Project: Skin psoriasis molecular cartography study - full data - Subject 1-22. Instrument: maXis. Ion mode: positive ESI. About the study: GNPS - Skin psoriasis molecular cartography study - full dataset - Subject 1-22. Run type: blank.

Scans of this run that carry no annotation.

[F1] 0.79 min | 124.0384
124.0872 / 0.33
124.0370 / 1.00
124.0092 / 0.12

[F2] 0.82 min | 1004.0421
958.6029 / 0.06
944.9911 / 0.20
943.9914 / 1.00
818.6866 / 0.07
796.6727 / 0.13
655.7029 / 0.08
654.7957 / 0.13
629.7342 / 0.07
622.9487 / 0.11
570.7966 / 0.13
260.8922 / 0.19
183.0921 / 0.15

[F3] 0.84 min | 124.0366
124.0387 / 1.00
87.9906 / 0.19

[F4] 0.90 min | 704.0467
652.5189 / 0.03
645.9782 / 0.08
645.0197 / 0.23
644.0132 / 1.00
602.0206 / 0.10
579.9882 / 0.10
500.7274 / 0.07
439.9695 / 0.12
438.9425 / 0.13
366.9931 / 0.11
298.9698 / 0.19
80.9488 / 0.12

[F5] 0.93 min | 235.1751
217.1399 / 0.16
201.1502 / 0.32
189.0347 / 0.20
125.1472 / 0.08
87.1024 / 0.23
86.0967 / 1.00

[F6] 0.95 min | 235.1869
218.1543 / 0.25
217.1099 / 0.18
216.9468 / 0.15
212.7873 / 0.11
188.9805 / 0.28
125.0309 / 0.26
86.0953 / 1.00

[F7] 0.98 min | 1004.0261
973.7239 / 0.12
957.9648 / 0.08
946.0008 / 0.05
944.9849 / 0.44
944.1549 / 0.06
943.9925 / 1.00
928.7748 / 0.04
770.3854 / 0.03
677.9837 / 0.09
644.0057 / 0.09
516.0051 / 0.09
362.0990 / 0.20
296.9239 / 0.09

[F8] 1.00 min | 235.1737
231.9331 / 0.40
155.0660 / 0.20
87.0992 / 0.15
86.0952 / 1.00

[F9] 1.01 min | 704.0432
645.0226 / 0.14
644.0053 / 1.00
506.9747 / 0.03
344.9749 / 0.17
278.0073 / 0.09

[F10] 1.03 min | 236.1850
236.1838 / 1.00
196.9819 / 0.24
177.1227 / 0.11
125.0307 / 0.23
86.0959 / 0.54

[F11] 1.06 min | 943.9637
823.0921 / 0.43
805.9168 / 0.49
476.8123 / 0.62
409.9319 / 1.00

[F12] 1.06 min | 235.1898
229.9631 / 0.71
218.1028 / 1.00
189.0210 / 0.67
137.1031 / 0.69
86.0930 / 0.74

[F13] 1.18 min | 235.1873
231.9313 / 0.31
217.1073 / 1.00
212.9656 / 0.44
174.0802 / 0.46
155.0686 / 0.56

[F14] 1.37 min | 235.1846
212.9579 / 0.18
188.9632 / 0.27
184.9672 / 0.15
128.0699 / 0.32
86.0958 / 1.00

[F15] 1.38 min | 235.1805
235.1778 / 1.00
217.1058 / 0.09
173.0257 / 0.12
145.0003 / 0.12
86.0946 / 0.08

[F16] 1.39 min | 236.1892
236.1861 / 1.00
226.0770 / 0.38
221.1096 / 0.37
219.1340 / 0.31
218.9788 / 0.26
212.0172 / 0.21
86.0954 / 0.79

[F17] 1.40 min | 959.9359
958.0045 / 1.00
825.9575 / 0.80
713.9464 / 0.41
710.8867 / 0.39
690.0925 / 0.43
606.2105 / 0.48
537.6304 / 0.36
331.2210 / 0.68
322.9252 / 0.46

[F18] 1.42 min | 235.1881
225.0713 / 0.45
220.1294 / 0.33
217.1070 / 0.74
193.9524 / 0.33
125.0284 / 0.09
117.9913 / 0.32
100.9905 / 0.33
86.0963 / 1.00

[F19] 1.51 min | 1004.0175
945.9937 / 0.14
945.0056 / 0.27
944.0961 / 0.04
943.9866 / 1.00
943.8842 / 0.11
923.0064 / 0.06
906.0292 / 0.11
832.6439 / 0.07
789.9830 / 0.05
766.0466 / 0.10
602.6701 / 0.07
439.8650 / 0.05
386.7334 / 0.15
253.0626 / 0.05
209.0796 / 0.11
86.0911 / 0.03
80.9448 / 0.12

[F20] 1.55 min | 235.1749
215.0218 / 0.47
191.1537 / 0.33
125.0323 / 0.41
101.9848 / 0.38
87.0939 / 0.43
86.0997 / 1.00

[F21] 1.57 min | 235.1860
218.1070 / 0.19
218.0794 / 0.16
210.9648 / 0.14
198.9281 / 0.18
173.0774 / 0.16
92.0162 / 0.05
86.0971 / 1.00

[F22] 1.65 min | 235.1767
235.1798 / 1.00
217.1152 / 0.07
216.9668 / 0.09
212.9714 / 0.14
192.9452 / 0.07
179.1413 / 0.04
87.0996 / 0.25
86.0932 / 0.23
84.9600 / 0.12

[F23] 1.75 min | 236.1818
234.1739 / 0.14
206.9850 / 0.25
125.0288 / 0.17
86.0968 / 1.00

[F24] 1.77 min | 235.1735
230.0165 / 0.16
228.0508 / 0.27
198.1398 / 0.33
163.0246 / 0.35
98.9736 / 0.31
86.0993 / 1.00

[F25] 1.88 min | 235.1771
210.9523 / 0.17
163.0267 / 0.40
87.1018 / 0.62
86.0943 / 1.00

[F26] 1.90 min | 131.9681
86.0951 / 1.00
80.9951 / 0.83

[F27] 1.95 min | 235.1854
210.9921 / 1.00

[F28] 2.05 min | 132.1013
132.1032 / 1.00
86.0951 / 0.11

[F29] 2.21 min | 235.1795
235.1776 / 1.00
230.0039 / 0.17
212.9475 / 0.06
152.9277 / 0.05
125.0269 / 0.09
111.1219 / 0.06
92.9731 / 0.03
86.0975 / 0.12

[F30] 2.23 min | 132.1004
132.1010 / 1.00
130.1039 / 0.02
130.0882 / 0.03
113.9637 / 0.12
86.0924 / 0.21

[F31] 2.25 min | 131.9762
86.0945 / 1.00

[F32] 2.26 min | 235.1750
99.9870 / 0.23
86.0960 / 1.00

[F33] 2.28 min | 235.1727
212.9704 / 0.13
212.9422 / 0.15
194.9793 / 0.17
166.9563 / 0.10
101.0599 / 0.14
86.0975 / 1.00

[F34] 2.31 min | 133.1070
86.0941 / 1.00

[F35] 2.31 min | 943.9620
906.1370 / 0.53
861.0380 / 0.62
795.1276 / 0.58
739.2164 / 0.67
643.9877 / 0.60
618.6881 / 0.58
594.9046 / 0.53
585.1014 / 0.48
577.7727 / 1.00
564.9593 / 0.20
550.7651 / 0.37
541.8560 / 0.30
526.9933 / 0.30
446.7847 / 0.65
425.0110 / 0.93
292.0834 / 0.65

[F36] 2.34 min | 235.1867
229.9923 / 1.00
228.9605 / 0.81
115.9989 / 0.96
87.0961 / 0.70
86.0975 / 0.77

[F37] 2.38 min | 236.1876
176.9707 / 0.20
87.0999 / 0.34
86.0979 / 1.00

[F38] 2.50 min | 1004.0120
945.0131 / 0.20
943.9921 / 1.00
943.5190 / 0.06
922.6540 / 0.05
922.0029 / 0.07
876.8701 / 0.08
863.9236 / 0.08
831.7104 / 0.12
765.6721 / 0.06
714.6503 / 0.05
695.9481 / 0.04
654.0464 / 0.06
606.7967 / 0.06
591.8833 / 0.08
546.7721 / 0.06
459.9074 / 0.05
358.9691 / 0.06
280.1397 / 0.08

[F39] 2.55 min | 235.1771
235.1807 / 1.00
210.9520 / 0.05
154.9379 / 0.04
86.0949 / 0.30

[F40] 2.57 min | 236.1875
229.9982 / 0.38
212.9162 / 0.26
209.0412 / 0.25
207.0520 / 0.25
194.9917 / 0.23
171.0200 / 0.17
125.0314 / 0.24
117.9992 / 0.25
86.0969 / 1.00

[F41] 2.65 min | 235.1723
217.1951 / 0.17
208.0303 / 0.35
192.9421 / 0.29
175.0410 / 0.25
125.0335 / 0.31
99.9873 / 0.20
86.0953 / 1.00

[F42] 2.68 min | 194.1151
194.1183 / 1.00
188.9254 / 0.17
177.1133 / 0.14
177.0265 / 0.12
172.0490 / 0.15
169.9823 / 0.16
135.0453 / 0.21

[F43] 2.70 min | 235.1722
212.9582 / 0.68
166.0849 / 0.93
158.0928 / 0.42
86.0951 / 1.00

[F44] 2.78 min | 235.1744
232.0089 / 0.45
231.9324 / 0.21
229.9994 / 0.42
228.9663 / 0.28
220.1438 / 0.15
217.0959 / 0.12
198.0031 / 0.22
175.0347 / 0.17
160.0230 / 0.23
125.0304 / 0.35
86.0984 / 1.00

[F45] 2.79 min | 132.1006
132.1034 / 1.00
86.0957 / 0.25

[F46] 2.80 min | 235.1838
235.1802 / 1.00
212.9716 / 0.07
210.9433 / 0.03
169.9374 / 0.07
86.0954 / 0.21

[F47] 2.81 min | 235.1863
229.9890 / 0.15
224.8983 / 0.05
217.1007 / 0.12
195.0348 / 0.13
194.1834 / 0.13
180.0777 / 0.12
122.0944 / 0.23
121.0237 / 0.19
86.0972 / 1.00

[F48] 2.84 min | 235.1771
217.1098 / 0.61
212.9481 / 0.35
198.9724 / 0.24
142.9995 / 0.89
136.0043 / 0.59
113.0203 / 0.21
86.0935 / 1.00

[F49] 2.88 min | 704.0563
645.9800 / 0.08
644.0156 / 1.00
626.9056 / 0.10
582.0190 / 0.11
580.8890 / 0.10
444.9687 / 0.12
416.7773 / 0.09
410.7117 / 0.06
368.0181 / 0.14
318.1390 / 0.04

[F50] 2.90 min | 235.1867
235.1831 / 1.00
217.1069 / 0.06
159.0084 / 0.07
125.0260 / 0.05
86.0974 / 0.22

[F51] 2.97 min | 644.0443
586.7851 / 0.59
582.8152 / 0.25
577.9558 / 0.66
551.0178 / 0.27
462.4048 / 0.61
449.1161 / 0.80
418.9060 / 0.86
413.0350 / 0.38
207.1143 / 0.66
173.9941 / 1.00
144.8705 / 0.52
